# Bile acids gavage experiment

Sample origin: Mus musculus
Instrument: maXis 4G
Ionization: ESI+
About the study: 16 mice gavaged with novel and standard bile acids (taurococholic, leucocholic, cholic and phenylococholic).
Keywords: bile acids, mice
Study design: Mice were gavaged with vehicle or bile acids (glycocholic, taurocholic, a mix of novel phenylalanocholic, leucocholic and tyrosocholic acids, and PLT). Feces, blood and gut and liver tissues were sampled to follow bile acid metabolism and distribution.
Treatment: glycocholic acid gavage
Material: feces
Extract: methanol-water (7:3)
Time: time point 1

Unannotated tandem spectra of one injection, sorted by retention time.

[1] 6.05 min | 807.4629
m_z = [180.1000, 190.0446, 200.1379, 208.0615, 211.1397, 332.0938, 357.2805, 386.1476, 391.2446, 393.2298, 393.2617, 394.2689, 413.2672, 437.1914, 438.1899, 636.2920, 637.2912, 788.4921]
i = [816, 479, 571, 1484, 466, 503, 896, 503, 957, 564, 798, 558, 2050, 10000, 2307, 1417, 681, 693]

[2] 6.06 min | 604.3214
m_z = [109.1056, 162.0585, 180.0653, 184.0671, 191.0555, 191.1087, 214.0481, 215.0495, 230.0459, 252.1512, 284.2652, 355.2578, 355.2872, 373.0022, 413.2578, 459.1606, 602.3309, 604.3216]
i = [430, 342, 357, 338, 338, 306, 10000, 961, 863, 295, 284, 532, 291, 462, 1605, 306, 338, 3254]

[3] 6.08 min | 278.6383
m_z = [86.1003, 104.1129, 125.0019, 136.9315, 149.0103, 167.0491, 172.9545, 180.9624, 184.0744, 185.0820, 190.9634, 202.0311, 210.9662, 216.9789, 217.0838, 228.9764, 240.0990, 271.1145]
i = [1670, 5562, 1154, 1116, 1060, 1360, 1295, 1257, 10000, 1163, 5835, 1050, 1032, 5591, 994, 2111, 2148, 1604]

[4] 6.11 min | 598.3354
m_z = [107.0875, 126.0249, 162.0570, 180.1031, 181.1042, 184.0807, 190.0511, 201.1588, 208.0609, 227.1440, 229.1555, 303.1657, 319.2400, 337.2525, 338.2524, 355.2609, 462.2666, 463.2681]
i = [751, 1273, 7861, 10000, 2141, 679, 3633, 587, 5171, 989, 675, 1142, 905, 2466, 799, 4138, 2925, 1813]

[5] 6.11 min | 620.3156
m_z = [148.0062, 202.0827, 230.0424, 325.1455, 395.2518, 413.2600, 414.2666, 455.9752, 477.9828, 484.2518, 485.2466, 502.2615, 503.2614, 520.2684, 527.2001, 540.0021, 558.0123, 620.3216]
i = [3757, 1158, 10000, 1108, 3127, 2100, 992, 1332, 1216, 2223, 1079, 2622, 1260, 1934, 1137, 4453, 1158, 5352]

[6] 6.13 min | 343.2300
m_z = [97.1051, 107.0553, 107.0887, 109.1027, 135.1196, 153.1290, 180.0906, 181.0522, 193.0482, 229.0752, 247.0853, 261.0980, 261.2206, 287.0908, 307.2011, 316.2130, 325.2187, 335.1857]
i = [1986, 3049, 5312, 3464, 2240, 2310, 2056, 7598, 2217, 3279, 2494, 1986, 2194, 3279, 2079, 3257, 7046, 10000]

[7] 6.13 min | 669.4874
m_z = [120.0823, 145.1002, 149.1366, 173.1227, 208.0597, 209.1208, 254.1028, 265.1277, 281.2362, 337.2392, 355.2412, 357.2151, 363.2992, 399.1671, 500.1958, 622.0215, 667.3605, 669.4913]
i = [129, 131, 179, 128, 175, 124, 129, 152, 172, 136, 138, 163, 131, 131, 133, 308, 147, 10000]

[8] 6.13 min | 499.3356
m_z = [130.0728, 133.0710, 149.1354, 162.1392, 174.1206, 213.1644, 225.1133, 227.1383, 241.1909, 262.1190, 304.1855, 399.2433, 400.2329, 462.2757, 481.3117, 497.3073, 497.3623, 499.3380]
i = [748, 615, 685, 559, 559, 601, 825, 573, 601, 622, 636, 566, 580, 643, 622, 1313, 1454, 10000]

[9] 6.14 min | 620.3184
m_z = [148.0056, 180.1038, 202.0879, 230.0417, 313.1530, 315.1743, 393.9683, 395.2563, 396.2656, 413.2671, 475.9842, 477.9955, 484.2434, 502.2652, 520.2712, 540.0040, 558.0146, 620.3170]
i = [2415, 1356, 1841, 10000, 3396, 2095, 2966, 2382, 1466, 2734, 1389, 1422, 3628, 5459, 3860, 6074, 1588, 5103]

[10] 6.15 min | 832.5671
m_z = [216.0625, 268.2597, 299.2560, 300.2593, 301.2628, 357.2794, 379.2245, 380.2260, 422.2656, 423.2666, 436.2590, 437.1933, 437.2622, 438.1959, 440.2744, 441.1917, 441.2767, 442.2784]
i = [385, 260, 5820, 1199, 169, 389, 541, 137, 2649, 520, 151, 1121, 259, 286, 10000, 144, 2137, 393]

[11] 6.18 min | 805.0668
m_z = [357.2764, 358.2802, 375.2867, 376.2895, 410.3238, 411.3258, 415.2791, 416.2827, 433.2902, 434.2925, 599.4122, 608.4178, 608.9198, 609.4213, 609.9232, 610.4196, 785.5901, 786.5961]
i = [1744, 458, 597, 150, 1211, 320, 10000, 1707, 1570, 280, 142, 2795, 2294, 995, 298, 156, 293, 155]

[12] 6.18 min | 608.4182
m_z = [195.1387, 215.1811, 243.2108, 339.2665, 357.2765, 358.2798, 359.2830, 403.2686, 412.2709, 421.2757, 431.2444, 449.2560, 450.2530, 467.2639, 468.2673, 599.4111, 599.9066, 608.4178]
i = [173, 140, 191, 493, 10000, 2263, 396, 162, 286, 171, 248, 681, 156, 583, 139, 228, 148, 627]

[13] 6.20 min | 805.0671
m_z = [357.2769, 358.2794, 375.2872, 376.2911, 410.3246, 411.3277, 415.2795, 416.2828, 433.2896, 434.2947, 599.4098, 608.4185, 608.9207, 609.4222, 609.9235, 610.4196, 785.5913, 786.5949]
i = [1521, 446, 487, 134, 1048, 349, 10000, 1768, 1589, 256, 127, 3174, 2581, 1061, 295, 116, 250, 137]

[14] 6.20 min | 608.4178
m_z = [215.1811, 339.2655, 340.2692, 357.2767, 358.2802, 359.2822, 375.2855, 403.2641, 412.2700, 412.7710, 421.2773, 421.7802, 431.2445, 449.2523, 450.2593, 467.2640, 599.4058, 608.4171]
i = [265, 405, 150, 10000, 2673, 349, 175, 177, 365, 260, 182, 162, 190, 711, 182, 600, 152, 734]

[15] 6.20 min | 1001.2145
m_z = [357.2742, 358.2802, 375.2880, 608.4196, 608.9202, 609.4214, 609.9259, 610.4214, 610.9225, 611.4176, 785.5911, 786.5924, 804.5687, 805.0689, 805.5676, 806.0720, 823.5341, 824.5385]
i = [415, 141, 278, 10000, 8428, 3604, 1400, 527, 249, 122, 396, 179, 1277, 1771, 1115, 380, 293, 214]

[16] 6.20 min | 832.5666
m_z = [216.0636, 268.2603, 299.2563, 300.2608, 357.2844, 358.2748, 379.2246, 380.2176, 422.2632, 423.2661, 437.1916, 437.2591, 438.1927, 438.3585, 440.2733, 441.2779, 442.2782, 443.2912]
i = [463, 475, 5840, 1121, 179, 221, 671, 203, 2649, 508, 882, 240, 205, 359, 10000, 2161, 319, 156]

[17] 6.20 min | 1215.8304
m_z = [431.2543, 432.2559, 433.2515, 821.5201, 823.5368, 824.0481, 824.4268, 824.5420, 825.5445, 826.5469, 827.5369, 829.5507, 1215.8304]
i = [1515, 394, 122, 101, 10000, 115, 116, 4939, 1462, 218, 175, 119, 176]

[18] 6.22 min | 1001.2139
m_z = [357.2788, 375.2837, 607.4160, 608.3481, 608.4193, 608.9221, 609.4207, 609.9235, 610.4117, 610.9183, 613.2838, 785.5908, 804.5666, 805.0660, 805.5727, 806.0628, 823.5371, 826.5470]
i = [984, 384, 758, 366, 10000, 6968, 3323, 1177, 487, 552, 287, 531, 1903, 1531, 1282, 287, 714, 276]

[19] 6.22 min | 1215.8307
m_z = [357.2771, 429.2221, 430.2543, 431.2557, 432.2575, 433.2423, 433.2667, 631.9023, 821.5303, 822.5203, 823.4279, 823.5405, 824.4340, 824.5417, 825.5435, 826.5412, 827.5459, 829.5661]
i = [222, 219, 226, 1381, 447, 219, 187, 240, 760, 825, 288, 10000, 218, 5605, 1162, 288, 334, 238]

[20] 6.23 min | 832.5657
m_z = [155.0109, 198.0519, 216.0637, 268.2621, 299.2563, 300.2605, 357.2781, 379.2240, 422.2635, 423.2688, 436.2660, 437.1908, 437.2640, 438.1934, 438.2593, 440.2741, 441.2762, 442.2845]
i = [209, 164, 311, 375, 5942, 1030, 457, 757, 2844, 504, 162, 930, 497, 239, 173, 10000, 1903, 391]

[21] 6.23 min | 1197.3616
m_z = [413.2636, 414.2676, 415.2784, 416.2846, 433.2907, 785.5953, 786.5956, 805.4547, 805.5571, 806.5627, 807.5732, 808.5772, 809.5791]
i = [1068, 201, 900, 140, 151, 283, 175, 166, 1444, 678, 10000, 3833, 763]

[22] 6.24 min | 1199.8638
m_z = [357.2787, 413.2637, 414.2683, 415.2793, 416.2832, 417.2859, 419.1812, 433.2895, 434.2938, 608.4158, 805.4540, 805.5571, 806.5585, 807.5721, 808.5767, 809.5789, 810.5834, 811.4684]
i = [131, 10000, 2815, 9507, 2435, 354, 370, 1661, 489, 132, 188, 1868, 1100, 9712, 5591, 1377, 210, 162]

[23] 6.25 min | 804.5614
m_z = [357.2764, 358.2811, 373.2707, 375.2860, 408.3097, 409.3123, 410.3236, 411.3276, 413.2641, 414.2669, 415.2788, 416.2823, 433.2894, 434.2930, 607.4120, 607.9109, 608.4166, 608.9181]
i = [881, 186, 127, 213, 522, 278, 318, 155, 10000, 2678, 4204, 698, 731, 128, 370, 274, 469, 322]

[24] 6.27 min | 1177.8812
m_z = [339.2681, 357.2776, 358.2811, 359.2838, 373.2704, 375.2874, 376.2926, 393.2596, 393.3001, 394.2616, 767.5806, 768.5870, 769.5886, 783.5723, 784.5721, 785.5914, 786.5928, 787.5989]
i = [285, 10000, 2808, 338, 368, 5298, 1036, 1168, 595, 210, 741, 353, 195, 598, 242, 7324, 4133, 1346]

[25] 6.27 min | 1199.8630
m_z = [413.2639, 414.2685, 415.2794, 416.2841, 417.2846, 419.1802, 433.2900, 434.2953, 785.6004, 805.4556, 805.5610, 806.5560, 807.5748, 808.4565, 808.5776, 809.4620, 809.5815, 810.5887]
i = [4429, 1472, 10000, 2712, 287, 460, 1770, 463, 144, 316, 791, 186, 7739, 153, 3940, 157, 950, 155]

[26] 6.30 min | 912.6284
m_z = [184.0735, 185.0775, 192.0652, 357.2724, 358.2958, 393.2641, 415.2743, 503.3298, 516.2967, 519.2601, 520.3348, 521.3398, 522.3467, 523.3243, 542.3228, 543.3156, 546.3584, 823.5458]
i = [10000, 631, 476, 519, 307, 661, 291, 340, 331, 314, 6313, 2379, 602, 443, 816, 476, 602, 668]

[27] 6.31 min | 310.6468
m_z = [107.0897, 119.0877, 147.1203, 157.1022, 159.1180, 161.1378, 171.1197, 199.1458, 220.0274, 222.0450, 230.0091, 231.0146, 238.0396, 240.0543, 248.0204, 266.0323, 267.0353, 284.0466]
i = [469, 767, 1335, 816, 479, 572, 661, 482, 1219, 502, 1514, 674, 2729, 2788, 2544, 10000, 1371, 866]

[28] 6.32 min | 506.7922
m_z = [118.0884, 174.0560, 175.1518, 177.0580, 192.0660, 221.1526, 230.0087, 266.0336, 355.2593, 356.2665, 357.2386, 357.2764, 358.2770, 359.2859, 415.2833, 416.2851, 447.2522, 473.1984]
i = [1014, 1027, 1127, 954, 2810, 1490, 1823, 3081, 10000, 3850, 1060, 8271, 928, 868, 3611, 1749, 961, 1067]

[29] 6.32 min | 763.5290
m_z = [91.0593, 144.0074, 175.1494, 178.1735, 215.1705, 357.2771, 369.2540, 379.1568, 391.2414, 392.2462, 393.1911, 393.2580, 394.2620, 395.2647, 396.2766, 620.2947, 642.2603, 672.1481]
i = [168, 137, 150, 157, 145, 335, 190, 127, 2893, 832, 236, 10000, 1742, 325, 225, 147, 147, 150]

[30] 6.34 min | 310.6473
m_z = [107.0916, 119.0942, 121.1037, 159.1205, 185.1351, 186.0202, 201.1639, 204.0318, 213.1627, 220.0274, 222.0456, 230.0124, 238.0376, 240.0535, 248.0215, 266.0328, 267.0394, 284.0434]
i = [725, 543, 593, 696, 601, 535, 597, 630, 841, 1346, 961, 1190, 2118, 2649, 2756, 10000, 920, 580]

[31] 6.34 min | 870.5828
m_z = [173.0233, 216.0620, 306.2773, 337.2725, 338.2759, 339.2774, 357.2730, 393.2571, 394.2693, 415.2802, 417.2373, 460.2796, 461.2807, 475.7906, 478.2906, 479.2932, 481.3098, 500.2659]
i = [234, 402, 600, 4187, 1032, 230, 275, 545, 303, 452, 250, 1581, 481, 244, 10000, 2561, 234, 260]

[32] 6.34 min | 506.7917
m_z = [104.1089, 184.0737, 192.0638, 230.0092, 235.1680, 248.0212, 261.1833, 266.0313, 275.1989, 284.0418, 337.2481, 355.2626, 356.2614, 357.2784, 358.2814, 415.2788, 447.2426, 471.3114]
i = [1136, 2153, 1128, 1191, 1049, 1120, 1805, 5830, 1010, 1317, 1396, 10000, 1230, 7983, 3589, 3533, 1648, 1025]

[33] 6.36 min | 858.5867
m_z = [104.1089, 184.0826, 391.2433, 393.2597, 394.2603, 395.2599, 466.3164, 466.3498, 483.2502, 484.2425, 488.3166, 489.3184, 520.3397, 521.3420, 542.3179, 543.3182, 620.2761, 621.2821]
i = [1141, 756, 2012, 10000, 2286, 538, 726, 538, 835, 538, 5557, 2274, 3848, 1132, 3145, 1495, 1002, 586]

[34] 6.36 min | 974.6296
m_z = [104.1120, 146.0622, 174.0548, 192.0679, 193.0690, 355.2614, 356.2617, 373.2645, 520.3409, 521.3369, 542.3199, 543.3300, 564.3245, 565.3276, 582.3391, 583.3444, 604.3264, 605.3250]
i = [1791, 477, 543, 10000, 720, 1115, 647, 409, 1696, 618, 2595, 769, 1236, 511, 511, 377, 715, 328]

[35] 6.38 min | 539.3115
m_z = [86.1022, 104.1111, 105.1144, 146.9854, 184.0744, 240.1025, 337.2719, 338.2753, 473.1971, 483.2464, 484.2508, 502.2618, 502.3269, 503.3326, 509.7755, 510.2779, 520.3329, 539.3108]
i = [186, 4678, 166, 410, 176, 124, 466, 122, 267, 10000, 751, 214, 710, 139, 234, 111, 112, 845]

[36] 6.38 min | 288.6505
m_z = [86.1027, 95.0910, 104.1130, 125.0026, 130.9998, 157.0183, 164.9675, 181.0302, 184.0731, 214.9388, 237.9952, 240.0090, 240.0993, 256.0018, 256.9958, 270.9632, 272.9834, 274.0127]
i = [1522, 1107, 1692, 2418, 910, 1039, 938, 978, 10000, 2167, 1100, 1087, 1753, 4307, 903, 1298, 836, 2371]

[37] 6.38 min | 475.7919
m_z = [104.1120, 184.0736, 240.0983, 280.1499, 289.1554, 306.2784, 337.2028, 337.2716, 413.2333, 431.2426, 432.2392, 437.2603, 447.2465, 449.2543, 450.2610, 467.2643, 473.1938, 474.2025]
i = [5532, 10000, 6099, 3972, 1725, 1715, 3647, 3237, 1400, 2859, 1001, 878, 1299, 7246, 1166, 2795, 2252, 1171]

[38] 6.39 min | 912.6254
m_z = [104.1104, 184.0730, 483.2512, 484.2548, 502.3279, 503.3188, 520.3376, 521.2822, 521.3425, 522.3393, 542.3201, 543.3220, 544.3275]
i = [1166, 1223, 398, 110, 513, 101, 10000, 107, 2493, 539, 2390, 609, 123]

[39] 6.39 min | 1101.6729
m_z = [104.1104, 147.0488, 317.1019, 463.2866, 484.2473, 502.3183, 520.3391, 521.3398, 522.3436, 542.2516, 542.3216, 543.3104, 544.3279, 735.3950, 739.2596, 752.2011, 806.3292, 1066.7610]
i = [1052, 246, 224, 246, 403, 345, 10000, 3259, 293, 290, 2698, 517, 253, 238, 246, 249, 253, 257]

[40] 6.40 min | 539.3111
m_z = [86.1010, 104.1108, 105.1152, 146.9855, 240.1030, 258.1447, 337.2739, 357.2878, 439.3123, 473.2074, 483.1477, 483.2458, 484.2485, 502.3336, 520.3325, 536.2379, 537.2638, 539.3099]
i = [227, 3643, 188, 588, 196, 129, 557, 185, 154, 142, 114, 10000, 456, 221, 202, 122, 118, 232]

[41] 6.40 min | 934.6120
m_z = [104.1116, 105.1140, 177.0585, 192.0675, 483.2414, 484.2469, 505.2947, 517.3334, 520.3395, 521.3293, 533.2139, 540.3350, 542.2309, 542.3207, 543.3263, 544.3328, 655.2496, 658.6960]
i = [1753, 229, 155, 290, 869, 194, 148, 136, 205, 308, 157, 146, 347, 10000, 2585, 810, 172, 140]

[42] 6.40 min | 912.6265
m_z = [86.0990, 104.1100, 184.0728, 357.2779, 391.2375, 413.2940, 481.2997, 502.3228, 503.3228, 517.6537, 520.3378, 521.3398, 522.2822, 522.3362, 542.3210, 543.3295, 544.3279, 554.1943]
i = [210, 800, 1898, 324, 218, 196, 288, 474, 215, 193, 10000, 3159, 242, 341, 1177, 235, 256, 203]

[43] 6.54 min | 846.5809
m_z = [124.0566, 188.1469, 216.0655, 281.1036, 313.2719, 313.3736, 314.2719, 358.2910, 381.2685, 391.2438, 436.2792, 438.2029, 454.2901, 455.2990, 457.2931, 476.2799, 721.3111, 808.0016]
i = [714, 696, 766, 644, 6821, 652, 2019, 723, 652, 897, 3481, 705, 10000, 3115, 740, 1088, 652, 922]

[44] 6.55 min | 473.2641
m_z = [117.0434, 120.9712, 164.0086, 177.0585, 205.0863, 240.1056, 299.2607, 300.2566, 313.2742, 409.2978, 410.2029, 413.2636, 415.2261, 415.2711, 421.0282, 433.2296, 434.2430, 470.3355]
i = [375, 544, 455, 399, 389, 427, 1833, 825, 1284, 539, 408, 520, 1707, 511, 385, 10000, 909, 853]

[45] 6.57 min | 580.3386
m_z = [104.1118, 105.1157, 146.0625, 162.0250, 179.0493, 184.0734, 192.0635, 216.9786, 233.0590, 355.2639, 437.1982, 449.1936, 467.2725, 475.2210, 478.2566, 479.2596, 534.2863, 578.3943]
i = [10000, 1283, 2556, 1019, 1925, 1538, 1217, 4954, 830, 2161, 2047, 821, 887, 963, 1868, 849, 1576, 1094]

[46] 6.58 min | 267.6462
m_z = [104.1106, 112.9926, 125.0029, 131.0035, 136.9330, 149.0129, 162.9486, 163.0185, 172.9525, 180.9592, 181.0265, 184.0744, 185.0813, 190.9649, 198.9667, 216.9797, 228.9775, 244.0254]
i = [3394, 980, 945, 496, 601, 1170, 1113, 729, 1062, 677, 572, 10000, 507, 2213, 1335, 3210, 1403, 639]

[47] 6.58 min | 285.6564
m_z = [86.1000, 104.1109, 125.0016, 131.0026, 139.0313, 149.0117, 162.9483, 163.0162, 172.9559, 184.0735, 190.9641, 216.9764, 228.9778, 242.0645, 246.9911, 256.2623, 258.0385, 268.2675]
i = [689, 1066, 1637, 813, 511, 1847, 807, 673, 835, 10000, 835, 1400, 2133, 635, 619, 549, 641, 544]

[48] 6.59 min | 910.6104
m_z = [104.1113, 221.1566, 223.1718, 357.2851, 358.2852, 392.1912, 459.2524, 459.2961, 460.2378, 496.3430, 497.3349, 518.2391, 518.3189, 519.3237, 520.3297, 521.3242, 581.3742, 774.9974]
i = [1578, 172, 174, 188, 169, 165, 1033, 238, 541, 503, 172, 209, 10000, 2625, 957, 169, 169, 167]

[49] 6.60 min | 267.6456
m_z = [86.1008, 104.1109, 112.9938, 124.9983, 131.0050, 135.9242, 136.9313, 149.0125, 172.9489, 184.0756, 190.9630, 198.9681, 208.0099, 216.9767, 217.9885, 228.9773, 246.9829, 258.0438]
i = [1283, 6143, 1304, 742, 1436, 846, 1650, 707, 784, 10000, 3433, 1366, 693, 3711, 770, 1671, 881, 1019]

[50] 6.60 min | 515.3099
m_z = [104.1107, 137.1295, 146.9834, 184.0714, 240.1074, 279.2233, 313.2710, 415.2158, 450.2111, 451.2980, 454.2082, 457.3580, 459.2453, 460.2508, 467.2009, 478.3323, 496.3382, 513.3144]
i = [4248, 118, 850, 173, 113, 117, 433, 129, 145, 469, 135, 162, 10000, 757, 114, 315, 141, 221]

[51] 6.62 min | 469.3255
m_z = [95.0894, 104.1144, 109.1012, 122.9076, 144.1040, 147.1251, 155.0093, 177.0557, 184.0799, 190.1290, 192.0368, 194.9554, 289.0704, 339.2369, 347.2054, 362.8507, 467.2775, 469.3238]
i = [667, 731, 685, 648, 972, 852, 898, 1065, 722, 1019, 685, 815, 935, 704, 750, 685, 722, 10000]

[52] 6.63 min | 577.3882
m_z = [97.1061, 104.1118, 135.1196, 137.0615, 142.9432, 146.9926, 175.1114, 216.9742, 217.0397, 225.1592, 241.0891, 283.2127, 323.2611, 403.2262, 475.1770, 478.2555, 534.2905, 577.3940]
i = [798, 1642, 705, 751, 714, 659, 826, 742, 770, 687, 649, 723, 909, 659, 649, 798, 826, 10000]

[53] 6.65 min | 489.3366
m_z = [104.1142, 127.0589, 131.0918, 143.0862, 145.0297, 151.0055, 177.1640, 183.1164, 188.1532, 214.1611, 228.9829, 245.1834, 313.2025, 388.0739, 395.2635, 487.2739, 487.3781, 489.3354]
i = [1074, 739, 887, 574, 932, 649, 850, 634, 537, 574, 872, 686, 567, 567, 552, 604, 2886, 10000]

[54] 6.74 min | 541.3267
m_z = [86.1030, 104.1113, 105.1133, 146.9854, 339.2887, 372.1952, 475.2058, 483.2443, 485.2604, 486.2627, 504.2773, 504.3426, 505.3489, 522.3452, 539.2592, 539.3142, 541.3306]
i = [188, 5171, 188, 718, 678, 109, 170, 263, 10000, 1052, 173, 460, 179, 122, 103, 260, 338]

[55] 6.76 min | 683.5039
m_z = [89.0645, 104.1006, 181.0918, 184.0990, 185.0812, 196.1329, 282.9904, 293.2646, 303.1674, 340.2841, 352.2548, 389.2039, 393.2543, 447.2282, 485.2543, 545.2191, 622.0273, 683.5052]
i = [330, 192, 175, 192, 185, 201, 192, 196, 175, 173, 360, 273, 529, 226, 296, 252, 282, 10000]

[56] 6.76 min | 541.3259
m_z = [104.1112, 128.0743, 142.9425, 146.9835, 164.0831, 240.0980, 276.2173, 339.2947, 340.2977, 425.2185, 480.4839, 483.2390, 485.2638, 486.2674, 504.2783, 504.3409, 505.3509, 539.3218]
i = [7095, 349, 289, 894, 237, 330, 221, 493, 264, 251, 401, 746, 10000, 1561, 229, 681, 297, 2910]

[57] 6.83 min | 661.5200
m_z = [95.0923, 96.0940, 109.1079, 113.0618, 123.1213, 135.1176, 149.1361, 163.1473, 166.1334, 175.1502, 243.2107, 261.2179, 279.2291, 280.2338, 297.2388, 298.2454, 329.2733, 357.2776]
i = [569, 417, 1007, 449, 915, 396, 784, 417, 435, 530, 834, 1962, 10000, 1594, 1092, 1049, 505, 2325]

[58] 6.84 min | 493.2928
m_z = [81.0759, 86.1012, 98.9896, 104.1068, 107.0877, 149.1377, 155.0126, 177.0525, 177.0933, 184.0749, 191.0737, 203.1044, 211.0983, 219.0447, 239.1330, 329.2079, 435.2932, 475.3388]
i = [1157, 1008, 1455, 671, 978, 918, 4031, 911, 612, 10000, 575, 687, 620, 620, 679, 865, 582, 590]

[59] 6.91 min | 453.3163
m_z = [115.0404, 116.0194, 123.0432, 131.0865, 132.0619, 133.0708, 137.0640, 155.0138, 175.1126, 237.1277, 271.1318, 339.1712, 349.2180, 356.2157, 361.2710, 397.3015, 415.2864, 453.3154]
i = [2379, 357, 329, 369, 297, 333, 770, 429, 297, 325, 325, 301, 329, 514, 478, 301, 538, 10000]

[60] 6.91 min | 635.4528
m_z = [97.1073, 209.0743, 253.1084, 337.2041, 338.2068, 339.1449, 339.1929, 340.2008, 341.1976, 343.2138, 351.1794, 355.2138, 356.2159, 357.2167, 373.2257, 378.2245, 536.2248, 635.4571]
i = [105, 120, 129, 7568, 779, 108, 221, 123, 130, 138, 145, 10000, 1367, 180, 185, 147, 107, 303]

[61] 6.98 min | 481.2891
m_z = [126.0298, 167.0873, 181.0219, 184.0791, 187.0396, 208.0641, 224.0874, 291.2329, 306.2810, 315.2272, 317.2423, 318.2467, 335.1826, 353.2104, 354.2005, 422.2906, 468.2324, 481.2880]
i = [689, 681, 1118, 1126, 3403, 647, 1647, 664, 638, 689, 10000, 2471, 706, 630, 706, 588, 605, 2629]

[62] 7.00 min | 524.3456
m_z = [96.9828, 104.1108, 110.0741, 125.0016, 184.0728, 185.0716, 186.9950, 195.1214, 201.0023, 210.1402, 227.0872, 328.2672, 339.2909, 357.1980, 449.2094, 506.3327, 522.3534, 524.3425]
i = [670, 1912, 752, 734, 10000, 1639, 679, 661, 924, 933, 1658, 652, 1259, 679, 670, 707, 1014, 4385]

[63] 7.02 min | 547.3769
m_z = [145.1027, 159.0299, 173.1087, 184.0745, 190.9679, 210.9662, 223.1688, 240.9534, 246.9874, 317.2003, 349.2156, 389.2071, 413.2586, 415.1760, 455.2984, 475.2111, 517.2394, 547.3795]
i = [525, 504, 511, 804, 566, 566, 518, 586, 743, 600, 525, 539, 559, 552, 504, 1527, 511, 10000]

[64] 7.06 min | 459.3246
m_z = [84.0492, 131.0890, 133.1054, 145.1054, 149.0322, 189.0386, 189.1664, 191.1081, 198.0328, 215.0229, 216.0426, 217.1024, 218.1453, 286.9847, 372.1273, 375.7179, 415.2734, 459.3291]
i = [462, 470, 1442, 670, 470, 542, 797, 677, 605, 510, 605, 574, 510, 510, 709, 598, 605, 10000]

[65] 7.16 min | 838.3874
m_z = [86.1033, 95.0776, 135.0079, 149.1056, 180.0949, 207.9928, 227.1761, 257.2006, 354.2580, 379.1808, 414.3082, 429.2969, 430.3116, 431.2986, 447.3015, 517.3604, 564.3444, 838.3852]
i = [571, 639, 1090, 562, 665, 554, 818, 562, 622, 750, 562, 2377, 1338, 954, 835, 554, 562, 10000]

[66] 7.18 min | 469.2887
m_z = [81.0749, 98.9891, 99.0504, 113.9776, 155.0124, 157.0903, 167.0229, 173.0186, 178.1277, 190.9625, 229.0505, 253.1510, 264.2716, 411.2193, 413.3879, 429.2869, 447.3168, 467.3031]
i = [637, 4973, 517, 562, 10000, 674, 569, 569, 517, 584, 936, 517, 532, 734, 517, 2277, 517, 794]

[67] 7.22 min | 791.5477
m_z = [184.0714, 341.2802, 359.2925, 360.2689, 360.2930, 399.2899, 412.2457, 415.2435, 416.2589, 433.2627, 434.2635, 451.2716, 452.2728, 453.2858, 469.2904, 474.2888, 755.5359, 791.5488]
i = [424, 258, 834, 254, 272, 215, 250, 898, 295, 3313, 722, 10000, 3342, 541, 218, 228, 217, 3022]

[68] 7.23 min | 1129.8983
m_z = [149.1335, 169.1264, 177.1617, 191.1766, 263.2059, 277.2153, 324.2803, 341.2832, 342.2862, 357.2726, 359.2922, 360.2947, 361.2993, 717.5797, 735.5934, 736.5947, 753.5965, 754.6143]
i = [133, 315, 195, 189, 130, 140, 170, 1245, 249, 168, 10000, 2588, 405, 165, 312, 136, 428, 217]

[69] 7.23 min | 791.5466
m_z = [104.1074, 135.1161, 184.0741, 306.2809, 319.2213, 320.2239, 359.2920, 383.1343, 412.2258, 414.2528, 415.2677, 433.2609, 451.2713, 452.2345, 452.2757, 453.2870, 469.2813, 791.5526]
i = [471, 498, 488, 579, 1431, 1056, 943, 477, 600, 595, 1179, 2379, 10000, 616, 2482, 665, 498, 3027]

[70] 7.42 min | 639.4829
m_z = [209.0760, 317.2124, 319.2231, 321.2047, 331.2225, 339.1713, 339.2179, 340.2222, 341.2058, 346.2699, 355.2116, 355.2377, 357.2285, 358.2337, 359.2334, 375.2391, 376.2361, 639.4824]
i = [385, 324, 343, 658, 432, 441, 5425, 1281, 350, 572, 364, 404, 10000, 1848, 401, 6494, 854, 1780]

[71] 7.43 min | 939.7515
m_z = [151.1463, 229.1595, 282.1457, 323.2527, 339.2195, 341.2054, 345.2391, 353.2011, 357.2277, 358.2239, 375.2423, 376.2508, 542.2493, 639.3704, 639.4839, 640.4855, 641.4955, 642.4917]
i = [128, 203, 131, 171, 137, 315, 150, 131, 1168, 163, 735, 222, 427, 133, 10000, 4312, 869, 171]

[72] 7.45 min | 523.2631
m_z = [104.1104, 107.0884, 135.1184, 139.0650, 145.0282, 147.1191, 164.9323, 177.0557, 184.0723, 243.0159, 265.1084, 296.9117, 311.9852, 335.1968, 378.0930, 509.2513, 521.2252, 523.2633]
i = [1953, 606, 732, 800, 867, 682, 505, 2299, 10000, 505, 505, 555, 581, 555, 547, 530, 522, 5918]

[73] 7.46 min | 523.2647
m_z = [86.1044, 104.1089, 133.1040, 135.1201, 143.0726, 165.0934, 177.0556, 180.1063, 184.0751, 185.0754, 247.0970, 269.1985, 329.2070, 341.2997, 357.2340, 408.9539, 455.3284, 523.2625]
i = [812, 2229, 533, 581, 637, 613, 1672, 589, 10000, 597, 549, 565, 748, 621, 541, 629, 908, 5366]

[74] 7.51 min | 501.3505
m_z = [108.0935, 121.1059, 135.1172, 145.0280, 172.0455, 177.0578, 216.9816, 283.1177, 304.8488, 337.2719, 340.2385, 395.1949, 433.1914, 433.2668, 451.2624, 452.2881, 499.3329, 501.3552]
i = [637, 506, 729, 1082, 522, 1388, 522, 529, 529, 1257, 522, 537, 537, 498, 506, 583, 951, 10000]
